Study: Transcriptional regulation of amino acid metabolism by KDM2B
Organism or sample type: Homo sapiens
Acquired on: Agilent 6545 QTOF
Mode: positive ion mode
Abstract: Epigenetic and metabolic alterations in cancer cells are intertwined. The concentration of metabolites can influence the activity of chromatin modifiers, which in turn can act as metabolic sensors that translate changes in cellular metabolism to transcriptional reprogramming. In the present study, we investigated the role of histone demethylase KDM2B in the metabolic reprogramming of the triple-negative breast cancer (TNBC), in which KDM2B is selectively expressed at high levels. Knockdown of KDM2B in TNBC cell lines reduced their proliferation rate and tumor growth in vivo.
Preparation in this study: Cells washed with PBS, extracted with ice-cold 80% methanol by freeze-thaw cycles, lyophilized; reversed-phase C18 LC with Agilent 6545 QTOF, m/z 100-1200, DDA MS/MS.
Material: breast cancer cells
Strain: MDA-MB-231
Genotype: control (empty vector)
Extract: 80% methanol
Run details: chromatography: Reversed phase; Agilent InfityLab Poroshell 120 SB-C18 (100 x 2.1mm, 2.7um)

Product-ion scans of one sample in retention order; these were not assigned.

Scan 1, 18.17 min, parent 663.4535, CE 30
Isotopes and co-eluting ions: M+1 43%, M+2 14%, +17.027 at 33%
mz	Relative
439.2079	26
495.2619	100
496.2672	16
551.3273	28
552.3356	5

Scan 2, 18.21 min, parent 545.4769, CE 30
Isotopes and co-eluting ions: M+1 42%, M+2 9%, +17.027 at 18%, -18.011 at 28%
mz	Relative
138.9871	14
156.9977	11
181.0706	9
363.2759	11
375.2738	9
377.2894	100
378.2923	11
433.3566	69
434.3593	9
489.4185	10

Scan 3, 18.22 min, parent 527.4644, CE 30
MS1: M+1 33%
mz	Relative
122.9934	11
138.9884	28
141.0040	11
156.9992	43
181.0704	13
190.9830	12
375.2740	11
377.2893	100
378.2919	12
433.3565	29

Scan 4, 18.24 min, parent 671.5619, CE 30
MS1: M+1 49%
mz	Relative
57.0713	24
267.0912	50
283.0856	61
323.1544	25
339.1464	36
407.2446	68
463.3086	100
479.3087	41
519.3680	27
671.5677	26

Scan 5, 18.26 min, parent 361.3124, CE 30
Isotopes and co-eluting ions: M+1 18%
mz	Relative
77.0062	7
91.0213	10
95.0168	12
109.0323	100
111.0110	7
125.0262	18
133.0675	14
147.0838	13
329.2859	9
361.3141	7

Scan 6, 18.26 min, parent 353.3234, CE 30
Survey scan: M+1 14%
mz	Relative
62.9904	100
77.0064	58
81.0009	19
95.0168	30
96.9956	20
99.0266	39
101.0420	81
117.0365	24
119.0532	20
353.3261	22

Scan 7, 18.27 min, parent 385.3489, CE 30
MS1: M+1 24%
mz	Relative
62.9908	100
77.0063	79
78.9856	19
95.0167	55
101.0418	46
111.0110	28
119.0530	15
133.0674	26
147.0836	22
371.3344	37

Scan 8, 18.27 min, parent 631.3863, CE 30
mz	Relative
254.9802	14
295.0495	11
311.0411	13
407.2449	15
433.1860	100
434.1872	13
451.1989	29
463.3084	20
465.2168	13
489.2543	27

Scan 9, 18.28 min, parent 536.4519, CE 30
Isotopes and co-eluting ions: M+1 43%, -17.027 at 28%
mz	Relative
57.0709	8
153.0033	9
156.9989	9
171.0132	100
187.0083	43
227.0756	68
243.0724	20
409.3067	8
423.2930	73
518.4813	31

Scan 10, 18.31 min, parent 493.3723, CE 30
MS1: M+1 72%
mz	Relative
74.0973	7
171.0136	60
185.0306	18
187.0087	23
227.0763	9
405.2862	10
423.2940	100
424.2952	15
437.3111	34
479.3580	9

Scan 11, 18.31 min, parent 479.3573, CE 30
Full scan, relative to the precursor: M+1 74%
mz	Relative
156.9992	40
171.0134	58
172.9926	24
187.0085	23
227.0761	9
409.2791	53
410.2860	8
423.2939	100
424.2950	16
479.3576	8

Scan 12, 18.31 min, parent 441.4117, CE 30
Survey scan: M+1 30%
mz	Relative
62.9908	100
77.0063	72
78.9857	15
91.0214	17
95.0168	33
101.0419	41
109.0322	31
111.0110	27
157.1037	14
175.1157	29

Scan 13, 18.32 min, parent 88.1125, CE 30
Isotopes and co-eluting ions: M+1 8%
mz	Relative
55.0553	64
56.0586	6
60.0818	5
70.0657	100
72.9988	5

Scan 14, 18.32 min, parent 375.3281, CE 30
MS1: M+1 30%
mz	Relative
91.0213	7
95.0167	4
109.0322	100
125.0263	19
133.0676	10
147.0840	9
329.2881	7
361.3105	6

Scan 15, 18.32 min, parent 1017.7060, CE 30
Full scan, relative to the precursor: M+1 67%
mz	Relative
190.9829	58
206.9772	44
208.9941	31
247.0458	71
425.2490	30
443.2607	55
451.3065	23
481.3159	100
499.3227	78
527.3274	32

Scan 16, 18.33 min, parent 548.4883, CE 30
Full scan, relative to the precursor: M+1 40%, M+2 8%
mz	Relative
199.0451	6
345.2654	11
361.2607	9
363.2766	100
364.2774	12
379.2678	11
401.3242	8
417.3182	8
419.3405	56
420.3438	7

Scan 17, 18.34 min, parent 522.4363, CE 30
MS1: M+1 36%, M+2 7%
mz	Relative
138.9883	27
154.9832	31
156.9994	100
172.9928	58
195.0500	14
213.0616	85
229.0557	20
391.2706	11
409.2803	75
410.2799	11

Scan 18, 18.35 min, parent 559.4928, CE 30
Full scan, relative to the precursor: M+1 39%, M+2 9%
mz	Relative
138.9885	13
156.9993	12
181.0705	11
375.2734	8
377.2894	100
378.2923	14
415.3449	8
433.3566	77
434.3594	12
489.4184	11

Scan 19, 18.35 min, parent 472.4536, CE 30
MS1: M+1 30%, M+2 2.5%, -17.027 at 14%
mz	Relative
57.0710	18
62.0611	100
62.9908	6
71.0863	8
77.0064	10
95.0160	5
156.9976	8
177.1313	7
453.4343	8
454.4341	7

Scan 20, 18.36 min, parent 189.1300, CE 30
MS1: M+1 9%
mz	Relative
62.9904	68
77.0064	63
81.0009	12
91.0214	10
95.0168	77
101.0419	13
109.0322	33
137.0629	20
151.0785	32
175.1160	100

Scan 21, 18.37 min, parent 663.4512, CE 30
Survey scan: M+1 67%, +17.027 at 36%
mz	Relative
433.1862	5
439.2081	28
495.2622	100
496.2671	18
551.3276	27
552.3359	6

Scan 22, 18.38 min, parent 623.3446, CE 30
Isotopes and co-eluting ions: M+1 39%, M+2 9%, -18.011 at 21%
mz	Relative
254.9805	17
270.9764	32
280.9581	17
296.9527	32
311.0439	19
449.1874	100
467.1925	32
475.1664	17
505.2475	34
515.2277	27

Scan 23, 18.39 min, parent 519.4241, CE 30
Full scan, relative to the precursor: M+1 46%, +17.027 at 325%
mz	Relative
156.9988	46
171.0152	39
187.0079	13
197.0667	13
227.0750	14
393.2861	100
394.2867	14
407.2977	50
449.3483	46
463.3626	23

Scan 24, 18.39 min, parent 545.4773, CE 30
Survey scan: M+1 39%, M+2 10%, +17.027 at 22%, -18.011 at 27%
mz	Relative
138.9886	13
156.9976	11
181.0705	10
363.2765	11
375.2744	8
377.2894	100
378.2921	13
433.3567	70
434.3596	12
489.4175	10

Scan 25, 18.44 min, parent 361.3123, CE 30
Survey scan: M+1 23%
mz	Relative
77.0063	6
91.0214	9
95.0168	13
109.0323	100
111.0110	8
125.0263	19
133.0676	14
147.0838	13
329.2861	9
361.3143	7

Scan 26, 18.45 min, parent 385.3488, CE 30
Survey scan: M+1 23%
mz	Relative
62.9908	100
77.0063	80
78.9850	17
95.0168	60
101.0420	49
111.0110	32
119.0532	15
133.0676	29
147.0838	22
371.3351	38

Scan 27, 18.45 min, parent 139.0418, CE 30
mz	Relative
70.9427	10
88.9530	9
95.0169	24
107.9584	8
109.0323	33
111.9691	26
120.0089	8
125.0263	100

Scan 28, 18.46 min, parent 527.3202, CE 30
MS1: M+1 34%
mz	Relative
138.9884	22
156.9992	43
181.0704	13
190.9830	30
206.9769	25
208.9938	11
247.0456	16
377.2892	100
399.2047	11
433.3568	29

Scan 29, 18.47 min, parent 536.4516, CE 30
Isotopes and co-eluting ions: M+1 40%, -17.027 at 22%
mz	Relative
153.0039	9
168.9991	9
171.0132	100
185.0298	9
187.0082	46
227.0755	83
243.0723	24
405.2858	8
423.2928	78
518.4812	29

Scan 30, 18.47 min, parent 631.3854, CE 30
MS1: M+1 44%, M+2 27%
mz	Relative
236.9681	10
254.9802	15
293.0314	12
295.0495	11
311.0422	14
433.1860	100
434.1886	15
451.1993	34
465.2177	14
489.2544	31

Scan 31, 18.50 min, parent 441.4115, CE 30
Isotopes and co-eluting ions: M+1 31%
mz	Relative
62.9908	100
77.0063	72
78.9857	16
91.0214	16
93.0009	14
95.0168	33
101.0419	41
109.0322	32
111.0110	29
175.1156	32

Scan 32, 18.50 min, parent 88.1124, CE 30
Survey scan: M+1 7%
mz	Relative
55.0553	12
56.0586	1
60.0819	2
70.0658	26
72.9988	1
88.1124	100

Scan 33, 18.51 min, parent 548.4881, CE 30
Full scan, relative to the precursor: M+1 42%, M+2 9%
mz	Relative
199.0451	7
345.2659	10
361.2612	8
363.2766	100
364.2774	14
379.2687	13
401.3244	7
419.3405	53
420.3358	9
435.3288	6

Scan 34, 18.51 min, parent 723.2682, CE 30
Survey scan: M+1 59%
mz	Relative
60.0819	11
344.8468	10
370.9014	10
408.9496	16
426.9606	31
549.1137	38
605.1696	100
606.1750	26
623.1846	24
691.2406	10

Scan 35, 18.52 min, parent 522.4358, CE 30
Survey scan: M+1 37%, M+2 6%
mz	Relative
138.9882	24
154.9832	24
156.9992	100
172.9925	57
195.0499	9
213.0613	90
229.0550	19
409.2795	68
410.2845	9
490.4086	10

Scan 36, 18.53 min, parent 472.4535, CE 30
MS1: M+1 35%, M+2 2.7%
mz	Relative
57.0709	16
62.0611	100
79.9329	8
85.1018	9
135.0849	10
156.9976	11
177.1313	12
374.9788	9

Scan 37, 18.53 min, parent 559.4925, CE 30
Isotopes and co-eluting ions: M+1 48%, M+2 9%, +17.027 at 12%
mz	Relative
138.9885	11
156.9975	13
181.0705	11
237.1346	8
375.2734	7
377.2892	100
378.2921	14
433.3564	78
434.3591	13
489.4180	12

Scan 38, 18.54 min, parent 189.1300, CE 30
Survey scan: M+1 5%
mz	Relative
62.9904	59
77.0065	46
81.0010	18
84.9606	16
95.0169	91
109.0323	38
124.9268	14
137.0631	21
151.0786	32
175.1161	100

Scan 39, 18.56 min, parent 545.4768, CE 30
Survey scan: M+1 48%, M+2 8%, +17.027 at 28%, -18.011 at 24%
mz	Relative
138.9870	9
156.9977	19
181.0706	12
237.1348	8
363.2760	9
377.2894	100
378.2920	12
433.3566	73
434.3597	11
489.4182	11

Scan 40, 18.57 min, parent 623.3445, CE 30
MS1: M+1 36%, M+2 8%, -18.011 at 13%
mz	Relative
254.9806	18
270.9767	29
280.9580	17
296.9533	32
311.0440	22
449.1882	100
450.1828	18
467.1935	29
505.2486	32
515.2285	28

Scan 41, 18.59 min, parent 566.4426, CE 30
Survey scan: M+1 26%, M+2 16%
mz	Relative
57.0710	23
71.0864	14
197.9945	19
198.9890	100
213.0052	36
214.9848	13
217.0004	12
237.0408	24
317.2868	13
417.3190	13

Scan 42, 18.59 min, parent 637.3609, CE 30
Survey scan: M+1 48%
mz	Relative
268.9956	26
280.9582	31
284.9901	29
310.9717	43
463.1956	100
464.2002	24
479.1913	22
489.1889	21
515.2301	44
519.2655	40

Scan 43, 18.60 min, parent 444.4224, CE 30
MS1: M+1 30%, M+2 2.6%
mz	Relative
62.9908	100
77.0063	64
78.9857	37
95.0168	18
96.9956	23
101.0419	33
117.0364	15
157.1038	14
175.1158	56
371.3344	49

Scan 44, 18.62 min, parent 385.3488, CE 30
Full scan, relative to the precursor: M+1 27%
mz	Relative
62.9908	100
77.0063	73
78.9857	19
95.0169	69
101.0420	38
111.0112	38
119.0521	18
133.0678	31
147.0841	23
371.3370	39

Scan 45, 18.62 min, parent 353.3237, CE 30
mz	Relative
62.9908	100
77.0064	47
81.0009	36
95.0168	59
96.9956	34
99.0266	48
101.0420	82
117.0366	27
119.0532	27
353.3263	30

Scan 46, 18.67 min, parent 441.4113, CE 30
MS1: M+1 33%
mz	Relative
62.9908	100
77.0063	70
78.9857	17
81.0008	14
91.0213	16
95.0167	47
101.0419	37
109.0321	38
111.0109	37
175.1156	33

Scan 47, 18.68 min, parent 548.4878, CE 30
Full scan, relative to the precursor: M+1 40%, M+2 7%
mz	Relative
199.0450	10
361.2617	8
363.2766	100
364.2766	12
377.2906	9
379.2679	13
419.3405	56
420.3361	8
435.3279	6
475.4019	7

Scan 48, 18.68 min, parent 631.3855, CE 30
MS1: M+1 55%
mz	Relative
236.9687	11
254.9810	12
293.0319	8
311.0444	10
433.1870	100
434.1894	15
449.1877	9
451.1999	31
465.2161	13
489.2555	28

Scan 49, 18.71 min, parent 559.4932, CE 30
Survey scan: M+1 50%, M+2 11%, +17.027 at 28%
mz	Relative
156.9979	21
181.0709	12
197.0655	9
237.1345	8
377.2896	100
378.2924	14
391.3063	8
433.3570	83
434.3600	13
489.4182	14

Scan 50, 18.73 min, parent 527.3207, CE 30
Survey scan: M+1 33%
mz	Relative
156.9992	47
190.9829	57
206.9767	42
208.9943	29
224.9869	20
247.0460	35
377.2899	100
399.2046	24
433.3576	29
443.2625	20

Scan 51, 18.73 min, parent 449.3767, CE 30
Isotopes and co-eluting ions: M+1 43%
mz	Relative
57.0705	50
71.0863	37
85.1018	35
230.8916	27
248.9016	34
292.8370	26
308.8089	28
316.7942	29
320.8272	33
449.3801	100

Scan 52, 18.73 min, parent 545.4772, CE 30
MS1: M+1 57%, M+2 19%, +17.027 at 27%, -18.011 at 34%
mz	Relative
156.9993	21
197.0674	10
355.2112	12
377.2897	100
378.2925	13
399.2048	12
433.3489	70
434.3507	10
489.4196	10
545.4847	12

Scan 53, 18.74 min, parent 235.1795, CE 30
mz	Relative
57.0709	5
58.0659	5
179.1058	7
190.1222	100
191.1263	4
219.0485	7

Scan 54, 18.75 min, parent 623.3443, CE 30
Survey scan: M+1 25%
mz	Relative
69.9846	23
270.9767	31
280.9583	19
296.9532	33
311.0435	25
449.1883	100
450.1830	23
467.1947	32
505.2483	36
515.2274	18

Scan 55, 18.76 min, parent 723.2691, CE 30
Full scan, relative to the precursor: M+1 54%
mz	Relative
408.9499	15
426.9603	26
549.1121	31
550.1141	13
603.1536	11
605.1702	100
606.1714	21
623.1815	36
637.1945	14
638.2026	11

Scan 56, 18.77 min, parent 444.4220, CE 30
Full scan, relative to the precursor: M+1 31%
mz	Relative
62.9908	100
77.0063	56
78.9856	30
81.0008	18
95.0168	37
96.9955	35
101.0420	25
137.0629	19
175.1158	61
371.3343	53

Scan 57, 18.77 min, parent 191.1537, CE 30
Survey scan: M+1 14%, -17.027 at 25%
mz	Relative
59.0499	3
114.9689	3
115.9799	2
127.9568	7
130.9625	2
145.9670	14
148.1129	20
159.9817	2
163.9778	5
191.1536	100

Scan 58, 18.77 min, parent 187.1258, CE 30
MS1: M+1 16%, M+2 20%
mz	Relative
83.0864	14
88.0223	88
90.9039	18
109.1016	12
116.9526	13
119.9751	7
122.9304	100
140.9406	87
154.9557	14
187.1251	95

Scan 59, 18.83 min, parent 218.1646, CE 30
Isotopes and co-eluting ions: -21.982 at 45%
mz	Relative
58.0660	6
69.9302	5
113.9642	2
141.0008	9
155.0694	3
173.1071	30
174.1269	4
175.1227	22
176.1428	5
218.1660	100

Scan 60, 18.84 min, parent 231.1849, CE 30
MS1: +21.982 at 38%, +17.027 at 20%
mz	Relative
58.0660	6
170.9138	20
186.0924	12
187.1228	8
188.1437	9
188.9246	45
198.9089	7
202.9394	10
216.9210	17
231.1848	100
